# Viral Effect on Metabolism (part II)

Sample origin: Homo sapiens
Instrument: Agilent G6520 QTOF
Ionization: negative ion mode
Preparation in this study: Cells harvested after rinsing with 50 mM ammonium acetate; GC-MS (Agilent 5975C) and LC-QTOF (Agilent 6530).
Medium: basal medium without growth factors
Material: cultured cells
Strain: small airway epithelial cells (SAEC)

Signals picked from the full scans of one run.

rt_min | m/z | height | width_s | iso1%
1.80 | 388.134 | 2.3e3 | 7 | -
1.80 | 339.033 | 2.2e3 | 7 | -
1.80 | 665.341 | 2.1e3 | 4 | 57
1.80 | 257.047 | 2.1e3 | 12 | -
1.80 | 471.266 | 2.1e3 | 11 | -
1.80 | 345.089 | 2.1e3 | 10 | -
1.80 | 617.356 | 2.0e3 | 5 | -
1.80 | 494.296 | 2.0e3 | 11 | -
1.80 | 511.305 | 1.9e3 | 6 | -
1.80 | 689.365 | 1.8e3 | 7 | -
1.80 | 444.254 | 1.8e3 | 12 | -
1.80 | 261.128 | 1.7e3 | 19 | -
1.80 | 516.284 | 1.6e3 | 8 | -
1.80 | 286.047 | 1.6e3 | 8 | -
1.80 | 350.111 | 1.5e3 | 7 | -
1.80 | 566.314 | 1.4e3 | 8 | -
1.80 | 563.347 | 1.4e3 | 7 | -
1.80 | 277.053 | 1.3e3 | 4 | -
1.80 | 456.256 | 1.3e3 | 4 | -
1.80 | 276.051 | 1.3e3 | 6 | -
1.80 | 429.260 | 1.2e3 | 10 | -
1.80 | 541.295 | 1.2e3 | 6 | -
1.80 | 134.974 | 1.1e3 | 13 | -
1.81 | 609.353 | 3.8e3 | 18 | 59
1.81 | 435.280 | 3.7e3 | 7 | -
1.81 | 470.254 | 3.7e3 | 8 | -
1.81 | 635.361 | 3.6e3 | 11 | 44
1.81 | 489.289 | 3.5e3 | 7 | 43
1.81 | 515.290 | 3.0e3 | 9 | -
1.81 | 476.323 | 2.6e3 | 7 | -
1.81 | 503.283 | 2.5e3 | 11 | -
1.81 | 176.983 | 2.3e3 | 13 | -
1.81 | 192.070 | 2.1e3 | 18 | -
1.81 | 583.347 | 2.0e3 | 22 | -
1.81 | 537.329 | 1.5e3 | 11 | -
1.81 | 574.310 | 1.5e3 | 7 | -
1.81 | 289.073 | 1.4e3 | 8 | -
1.81 | 232.924 | 1.1e3 | 5 | -
1.81 | 235.110 | 1.1e3 | 12 | -
1.83 | 188.940 | 3.4e3 | 12 | -
1.83 | 304.170 | 2.3e3 | 15 | -
1.83 | 457.282 | 1.7e3 | 10 | -
1.83 | 603.348 | 1.4e3 | 17 | -
1.83 | 423.274 | 1.2e3 | 7 | -
1.85 | 779.565 | 3.3e3 | 12 | -
1.85 | 204.913 | 2.4e3 | 10 | -
1.85 | 180.995 | 2.0e3 | 5 | -
1.85 | 693.440 | 1.5e3 | 6 | -
1.85 | 318.261 | 1.1e3 | 9 | -
1.85 | 695.461 | 1.1e3 | 15 | -
1.85 | 872.614 | 1.1e3 | 5 | -
1.86 | 570.475 | 1.7e3 | 6 | -
1.86 | 242.080 | 1.6e3 | 20 | -
1.86 | 795.551 | 1.5e3 | 15 | -
1.86 | 739.507 | 1.3e3 | 16 | -
1.86 | 406.248 | 1.3e3 | 10 | -
1.86 | 544.448 | 1.3e3 | 15 | -
1.88 | 171.006 | 2.9e3 | 15 | -
1.88 | 463.297 | 2.8e3 | 5 | -
1.88 | 752.541 | 1.9e3 | 24 | -
1.88 | 391.249 | 1.8e3 | 14 | -
1.88 | 253.076 | 1.7e3 | 10 | -
1.88 | 576.492 | 1.5e3 | 18 | -
1.90 | 508.471 | 3.7e3 | 17 | -
1.90 | 780.573 | 3.2e3 | 24 | 48
1.90 | 511.317 | 2.3e3 | 5 | -
1.90 | 347.213 | 2.0e3 | 20 | -
1.90 | 419.265 | 1.4e3 | 5 | -
1.90 | 563.357 | 1.2e3 | 9 | -
1.90 | 815.559 | 1.1e3 | 18 | -
1.91 | 476.336 | 2.8e3 | 12 | -
1.91 | 758.570 | 2.4e3 | 18 | -
1.91 | 316.116 | 2.3e3 | 18 | -
1.91 | 365.233 | 2.1e3 | 10 | -
1.91 | 510.487 | 2.0e3 | 18 | -
1.91 | 624.411 | 1.6e3 | 7 | -
1.91 | 364.238 | 1.5e3 | 18 | -
1.91 | 623.488 | 1.3e3 | 8 | -
1.91 | 457.290 | 1.3e3 | 12 | -
1.91 | 701.551 | 1.2e3 | 4 | -
1.91 | 431.299 | 1.2e3 | 13 | -
1.91 | 490.309 | 1.2e3 | 15 | -
1.91 | 420.268 | 1.1e3 | 6 | -
1.91 | 849.607 | 1.1e3 | 16 | -
1.93 | 779.576 | 3.6e3 | 12 | -
1.93 | 435.286 | 3.3e3 | 11 | -
1.93 | 594.510 | 2.8e3 | 15 | -
1.93 | 318.097 | 2.0e3 | 17 | -
1.93 | 760.566 | 1.7e3 | 10 | -
1.93 | 537.343 | 1.5e3 | 5 | -
1.95 | 679.553 | 3.0e3 | 16 | -
1.95 | 282.252 | 2.5e3 | 19 | -
1.95 | 519.398 | 1.5e3 | 9 | -
1.95 | 460.312 | 1.5e3 | 10 | -
1.95 | 297.048 | 1.4e3 | 9 | -
1.95 | 240.061 | 1.4e3 | 9 | -
1.95 | 436.281 | 1.2e3 | 9 | -
1.95 | 872.642 | 1.2e3 | 12 | -
1.95 | 488.288 | 1.1e3 | 6 | -
1.95 | 443.274 | 1.1e3 | 7 | -
1.96 | 223.028 | 3.9e3 | 13 | -
1.96 | 373.294 | 3.8e3 | 17 | 30
1.96 | 706.632 | 3.6e3 | 21 | 49
1.96 | 842.589 | 3.3e3 | 17 | -
1.96 | 390.324 | 3.0e3 | 9 | -
1.96 | 313.273 | 2.0e3 | 16 | -
1.96 | 477.344 | 1.9e3 | 9 | -
1.96 | 695.312 | 1.6e3 | 10 | 46
1.96 | 760.558 | 1.5e3 | 9 | -
1.96 | 387.299 | 1.5e3 | 8 | -
1.96 | 620.595 | 1.4e3 | 18 | -
1.96 | 509.475 | 1.3e3 | 17 | -
1.96 | 649.631 | 1.2e3 | 29 | -
1.98 | 375.310 | 3.0e3 | 15 | -
1.98 | 616.470 | 2.9e3 | 23 | -
1.98 | 700.548 | 2.3e3 | 10 | -
1.98 | 814.557 | 2.3e3 | 17 | -
1.98 | 399.311 | 2.2e3 | 17 | -
1.98 | 575.490 | 2.1e3 | 18 | -
1.98 | 750.553 | 2.1e3 | 25 | 63
1.98 | 568.493 | 1.9e3 | 14 | -
1.98 | 570.488 | 1.9e3 | 11 | -
1.98 | 535.492 | 1.8e3 | 18 | -
1.98 | 680.577 | 1.7e3 | 22 | -
1.98 | 654.543 | 1.7e3 | 16 | -
1.98 | 681.572 | 1.4e3 | 9 | -
1.98 | 595.510 | 1.4e3 | 13 | -
1.98 | 149.009 | 1.3e3 | 10 | -
1.98 | 716.539 | 1.3e3 | 11 | -
1.98 | 483.134 | 1.2e3 | 8 | -
1.98 | 748.544 | 1.1e3 | 26 | -
2.00 | 651.518 | 3.6e3 | 15 | 45
2.00 | 415.310 | 3.4e3 | 18 | -
2.00 | 625.502 | 3.0e3 | 16 | -
2.00 | 599.532 | 2.7e3 | 14 | -
2.00 | 403.339 | 2.7e3 | 14 | -
2.00 | 700.557 | 2.5e3 | 16 | -
2.00 | 644.595 | 2.5e3 | 16 | 58
2.00 | 759.568 | 2.4e3 | 23 | -
2.00 | 671.465 | 2.3e3 | 18 | -
2.00 | 265.253 | 2.2e3 | 19 | -
2.00 | 830.608 | 2.1e3 | 19 | 54
2.00 | 733.546 | 1.7e3 | 10 | -
2.00 | 730.538 | 1.7e3 | 12 | -
2.00 | 344.322 | 1.7e3 | 20 | -
2.00 | 618.481 | 1.5e3 | 19 | -
2.00 | 339.290 | 1.3e3 | 16 | -
2.00 | 808.603 | 1.3e3 | 11 | -
2.00 | 828.593 | 1.2e3 | 16 | -
2.00 | 726.520 | 1.1e3 | 13 | 66
2.00 | 673.477 | 1.1e3 | 16 | -
2.00 | 714.525 | 1.1e3 | 11 | -
2.01 | 802.588 | 3.3e3 | 16 | 62
2.01 | 573.482 | 2.9e3 | 18 | -
2.01 | 697.481 | 2.3e3 | 15 | -
2.01 | 708.644 | 2.2e3 | 20 | 54
2.01 | 832.588 | 2.1e3 | 7 | 58
2.01 | 860.608 | 1.2e3 | 8 | -
2.01 | 763.164 | 1.2e3 | 17 | -
2.01 | 240.241 | 1.1e3 | 9 | -
2.01 | 223.130 | 1.1e3 | 9 | -
2.01 | 425.391 | 1.1e3 | 9 | -
2.03 | 653.533 | 3.0e3 | 18 | -
2.03 | 648.627 | 2.9e3 | 30 | -
2.03 | 329.162 | 1.5e3 | 5 | -
2.03 | 387.305 | 1.4e3 | 7 | -
2.03 | 445.359 | 1.2e3 | 11 | -
2.03 | 307.262 | 1.1e3 | 17 | -
2.05 | 743.170 | 3.3e3 | 18 | -
2.05 | 722.182 | 2.2e3 | 16 | -
2.05 | 742.539 | 1.2e3 | 6 | -
2.05 | 439.083 | 1.1e3 | 17 | -
2.05 | 314.273 | 1.1e3 | 13 | -
2.06 | 233.189 | 2.2e3 | 15 | -
2.06 | 704.614 | 1.5e3 | 19 | -
2.06 | 344.169 | 1.4e3 | 18 | -
2.06 | 728.191 | 1.4e3 | 18 | -
2.08 | 1063.298 | 1.2e3 | 12 | -
2.10 | 123.012 | 3.1e3 | 25 | -
2.10 | 1069.305 | 2.6e3 | 15 | 46
2.10 | 133.066 | 2.4e3 | 15 | -
2.10 | 381.068 | 1.5e3 | 16 | -
2.10 | 254.220 | 1.4e3 | 22 | -
2.10 | 539.140 | 1.3e3 | 30 | -
2.10 | 845.279 | 1.3e3 | 15 | -
2.10 | 305.248 | 1.2e3 | 20 | -
2.10 | 171.102 | 1.2e3 | 18 | -
2.10 | 618.582 | 1.2e3 | 10 | -
2.11 | 279.232 | 1.8e3 | 33 | -
2.11 | 388.815 | 1.4e3 | 24 | -
2.11 | 723.181 | 1.3e3 | 14 | -
2.11 | 247.169 | 1.1e3 | 16 | -
2.13 | 401.055 | 3.7e3 | 23 | -
2.13 | 247.060 | 1.4e3 | 8 | -
2.13 | 1085.278 | 1.3e3 | 15 | -
2.13 | 183.017 | 1.2e3 | 10 | -
2.13 | 519.403 | 1.2e3 | 6 | -
2.13 | 385.167 | 1.1e3 | 15 | -
2.15 | 166.049 | 2.1e3 | 20 | -
2.15 | 209.074 | 2.0e3 | 5 | -
